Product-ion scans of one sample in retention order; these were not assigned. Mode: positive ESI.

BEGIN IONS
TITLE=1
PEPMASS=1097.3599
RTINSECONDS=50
560.174 100
202.051 82
381.112 78
739.236 32
561.176 23
562.172 18
220.060 13
382.115 12
197.095 10
740.243 8
END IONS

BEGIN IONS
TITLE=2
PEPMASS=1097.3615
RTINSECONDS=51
560.176 100
202.051 85
381.112 74
739.237 30
561.177 19
220.060 17
562.171 17
382.116 12
740.244 9
197.095 7
END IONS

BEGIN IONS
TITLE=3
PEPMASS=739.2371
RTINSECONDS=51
202.051 100
381.112 92
220.061 22
122.094 21
83.086 17
560.169 15
382.116 14
468.143 10
512.071 10
203.055 8
END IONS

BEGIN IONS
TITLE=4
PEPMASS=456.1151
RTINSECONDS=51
433.092 100
268.937 63
351.014 43
186.945 36
98.984 26
189.968 25
153.947 24
284.902 24
171.955 24
170.973 20
END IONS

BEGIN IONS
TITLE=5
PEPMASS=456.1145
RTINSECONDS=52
433.101 100
188.983 35
351.020 28
189.969 26
170.975 23
456.118 20
152.962 20
268.943 17
366.989 16
254.035 16
END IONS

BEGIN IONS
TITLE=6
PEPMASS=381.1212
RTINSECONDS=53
202.052 100
122.094 59
220.061 33
123.098 6
119.972 5
202.008 4
83.085 4
END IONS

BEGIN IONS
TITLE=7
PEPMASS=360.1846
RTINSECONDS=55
83.086 100
163.073 59
180.070 27
198.079 15
105.034 13
84.090 13
338.024 7
236.028 7
313.071 7
295.083 7
END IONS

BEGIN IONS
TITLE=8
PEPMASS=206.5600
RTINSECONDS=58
188.073 100
144.082 27
105.032 20
189.076 19
146.058 16
159.092 15
195.047 13
143.996 10
120.081 9
147.047 9
END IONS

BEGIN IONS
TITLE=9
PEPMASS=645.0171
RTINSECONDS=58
149.060 100
645.011 95
332.139 36
469.128 35
509.807 30
520.808 30
276.262 29
198.020 28
477.981 28
550.157 27
END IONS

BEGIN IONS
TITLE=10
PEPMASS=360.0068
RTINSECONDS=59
163.074 100
164.081 20
105.031 12
358.132 11
201.011 9
342.157 9
236.105 8
292.991 8
343.130 8
356.058 8
END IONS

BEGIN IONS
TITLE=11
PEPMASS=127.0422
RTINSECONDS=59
127.039 100
84.960 45
108.046 11
110.032 8
109.067 8
120.981 6
END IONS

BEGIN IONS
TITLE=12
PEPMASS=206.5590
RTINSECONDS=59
188.069 100
146.059 24
132.080 11
159.089 10
195.049 10
190.073 9
170.060 9
108.049 8
173.080 8
189.067 8
END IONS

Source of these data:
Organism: Homo sapiens
Mass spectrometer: impact
Method: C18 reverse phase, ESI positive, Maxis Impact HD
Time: day 18
Clinical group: healthy
Extract: ethanol-water (9:1)
Material: feces
Project: Malawi Legume Study
Keywords: Stool, metabolomics
